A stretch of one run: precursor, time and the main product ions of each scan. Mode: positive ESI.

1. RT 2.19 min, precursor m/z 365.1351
strong:
365.136
weak:
363.159,349.291,343.171,319.178,319.059,299.965

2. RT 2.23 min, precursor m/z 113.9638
strong:
113.966,101.512

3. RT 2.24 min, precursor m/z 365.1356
strong:
365.134
medium:
319.153,227.039,168.954,112.118
weak:
333.163,239.029,160.990,108.043

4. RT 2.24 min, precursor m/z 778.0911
strong:
736.045,693.996
medium:
778.086,753.126,720.093,695.018,581.995,561.977,521.970,410.932,409.937,379.970,370.860,337.946,233.985,223.937
weak:
775.262,737.048,708.992,690.792,651.263,648.967,562.954,555.165,454.009,393.296,378.882,267.089,254.985,246.914,215.979

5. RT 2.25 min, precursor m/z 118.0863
strong:
118.087
weak:
98.951

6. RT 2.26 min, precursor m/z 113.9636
strong:
108.955
medium:
113.965

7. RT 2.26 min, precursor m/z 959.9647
strong:
959.968
medium:
957.991,769.196,601.933,557.941,428.489
weak:
902.996,829.995,800.351,789.962,714.902,713.965,658.947,657.930,652.822,616.962,499.410,481.971,425.926,418.143,359.251,317.134,298.314,294.914

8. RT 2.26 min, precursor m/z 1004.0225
strong:
943.993
medium:
945.000
weak:
1001.940,1000.967,985.917,983.224,976.984,967.050,956.904,945.976,935.942,922.004,912.264,911.736,902.023,874.461,789.995,660.937,576.500,553.045,499.988,381.026,348.982,299.026,297.965,84.081

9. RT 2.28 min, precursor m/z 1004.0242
strong:
943.990
medium:
944.999
weak:
1002.043,1001.948,986.938,985.967,985.921,984.993,983.911,981.972,980.022,954.325,950.074,949.620,946.009,944.470,937.839,935.953,922.036,897.939,882.040,869.093,812.897,811.988,794.001,677.002,656.971,551.895,544.944,474.949,462.006,421.860,374.855

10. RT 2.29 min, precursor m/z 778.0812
strong:
693.980
medium:
778.088,736.049,695.998,695.009,638.045,512.026,463.003,348.931,277.941
weak:
751.964,737.018,694.970,652.992,584.056,565.965,547.404,513.973,501.962,489.933,486.493,480.014,479.479,465.179,460.004,429.962,374.929,336.939,317.931,315.947,78.036

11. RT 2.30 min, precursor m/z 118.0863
strong:
118.088
weak:
105.660

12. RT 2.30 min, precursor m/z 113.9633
strong:
90.945
medium:
113.966

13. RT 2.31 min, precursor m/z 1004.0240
strong:
944.003
weak:
1001.947,1000.964,986.217,947.004,946.013,945.010,944.959,942.934,923.961,922.005,835.969,810.999,695.073,689.998,680.984,678.958,677.976,673.554,604.258,585.866,551.360,548.872,543.964,498.933,464.987,415.771,413.780,340.906,335.198,193.218,84.084

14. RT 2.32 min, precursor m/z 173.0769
strong:
173.078
medium:
167.955,150.942,150.016
weak:
150.969,125.966

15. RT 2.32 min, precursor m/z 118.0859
strong:
118.085
weak:
100.891,91.051

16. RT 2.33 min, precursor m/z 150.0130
strong:
123.970,105.961
medium:
140.983,132.002,88.017

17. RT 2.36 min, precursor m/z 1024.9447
strong:
1001.945,983.930
medium:
1022.950,1012.936,1011.956,1011.908,1003.934,1002.948,985.919,981.946,944.011,922.044,921.978,889.974,889.909,883.904,871.951,849.928,790.029,789.983,678.953,663.886,563.975,562.738,541.929,451.955,420.862,412.936,337.106,321.931,309.132,306.850,303.233,287.960,224.024,200.990

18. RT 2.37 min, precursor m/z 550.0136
strong:
151.984,133.969,115.960
medium:
528.895,528.000,527.010,526.485,509.496,508.995,507.973,506.990,491.138,435.994,433.927,431.941,429.957,409.152,380.131,365.149,362.931,349.975,342.979,321.928,296.970,268.032,245.941,228.900,212.911,184.953,153.983,113.963
weak:
509.687,433.703,247.934

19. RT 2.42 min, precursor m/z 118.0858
strong:
118.087
medium:
90.948

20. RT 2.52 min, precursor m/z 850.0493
strong:
807.999
medium:
850.052,809.003,675.981
weak:
810.009,731.695,695.005,693.992,677.016,655.980,563.952,543.951,541.970,471.960,433.939,412.978,388.857,376.941,337.916,328.977,320.377,319.944,299.930,298.968,291.936,288.932,285.972,258.960,252.965,250.906,249.912,248.925,239.101,235.975,216.957,175.990

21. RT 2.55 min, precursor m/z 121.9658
strong:
121.966
weak:
104.010,94.063

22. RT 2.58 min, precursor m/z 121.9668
strong:
121.966
medium:
111.971,103.057
weak:
113.961,99.002,80.939

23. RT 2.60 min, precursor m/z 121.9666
strong:
121.966
weak:
105.952,105.070,103.951,89.938

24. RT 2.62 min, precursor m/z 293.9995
strong:
252.975,251.971,208.985
medium:
290.865,272.095,269.987,268.988,252.896,250.978,249.127,238.076,233.084,229.046,207.987,185.157,164.927
weak:
270.998,270.975,251.947,206.977,158.984

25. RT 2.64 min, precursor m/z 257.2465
strong:
257.243
medium:
240.153,239.028,235.949,210.846,174.011,149.134,123.115,118.975
weak:
186.153,134.820

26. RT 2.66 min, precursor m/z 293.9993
strong:
252.971
medium:
270.982,251.973,250.971,233.076,208.987,190.072,82.948
weak:
292.271,292.003,279.194,277.184,268.988,263.163,253.148,238.046,220.986,207.982,207.962,206.982,198.962,191.025,165.124,121.103,107.082

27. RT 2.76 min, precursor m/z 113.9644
strong:
113.964
medium:
90.950
weak:
107.942,85.027

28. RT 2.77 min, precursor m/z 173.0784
strong:
173.078
medium:
154.998,150.011,149.942,145.001,90.902
weak:
169.943,167.952,154.964,109.957

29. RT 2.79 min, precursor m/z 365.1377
strong:
365.138
weak:
363.218,357.245,343.171,342.170,341.236,339.172,323.221,319.164,315.029,300.816,297.073,277.741,277.057,264.875,140.961

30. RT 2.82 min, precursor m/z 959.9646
strong:
958.054,957.998,957.959,950.009,790.005,713.992,707.170,677.986,595.879,509.907,454.946,344.935,341.911
medium:
919.375,902.003,901.967,886.799,825.978,805.954,682.191,673.704,599.571,393.310,321.938,192.175,118.070

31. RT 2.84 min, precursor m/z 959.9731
strong:
957.988
medium:
957.903,941.516,790.981,730.076,686.034,616.752,521.832,453.936,447.915,407.951,328.829
weak:
890.924,827.964,826.938,825.982,816.257,793.757,714.923,627.913,565.954,542.945

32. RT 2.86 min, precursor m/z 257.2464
strong:
257.249
medium:
245.153,238.230,235.944,226.011,169.083,117.092
weak:
246.008,213.168,205.049,169.121,149.849,111.108

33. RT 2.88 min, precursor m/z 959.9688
strong:
959.974
medium:
957.981,902.049,901.990,898.832,872.932,720.989,677.964,599.949,211.982
weak:
922.936,825.952,786.873,721.970,627.208,608.960,585.762,566.946,447.907,434.513,380.875,250.903,114.901

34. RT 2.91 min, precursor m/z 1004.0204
strong:
943.993
medium:
1001.951,945.005
weak:
1000.960,985.955,984.892,983.964,950.803,946.135,946.009,944.313,930.068,922.993,922.004,916.643,903.019,901.975,873.921,782.100,770.565,760.360,750.988,737.892,637.916,625.017,583.005,563.941,469.986,385.879,323.057,310.947,249.071,143.055,86.098

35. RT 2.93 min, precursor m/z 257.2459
strong:
257.244
medium:
240.149,239.160,197.155,89.064
weak:
241.219,233.986,233.959,223.170,203.062,177.160,174.225,154.846

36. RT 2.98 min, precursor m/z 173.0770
strong:
173.077
medium:
167.950,155.106,150.009
weak:
162.014,131.936,122.069

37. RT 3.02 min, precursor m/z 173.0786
strong:
173.079
medium:
150.016
weak:
149.943,125.965,109.963

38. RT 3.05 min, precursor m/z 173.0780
strong:
173.079,150.016
medium:
157.026,154.104,149.945,148.021,131.932,97.064
weak:
170.117

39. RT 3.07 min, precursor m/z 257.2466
strong:
257.243
medium:
231.013,218.081,210.984,191.145,153.162,125.093,84.080
weak:
144.109,123.080,111.115,97.101,95.085

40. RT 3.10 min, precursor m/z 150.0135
strong:
105.965
medium:
132.000,131.935,105.033

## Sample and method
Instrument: maXis
Run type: blank
Data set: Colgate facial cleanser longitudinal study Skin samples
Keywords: Facial cleanser, skin, temporal
Accession: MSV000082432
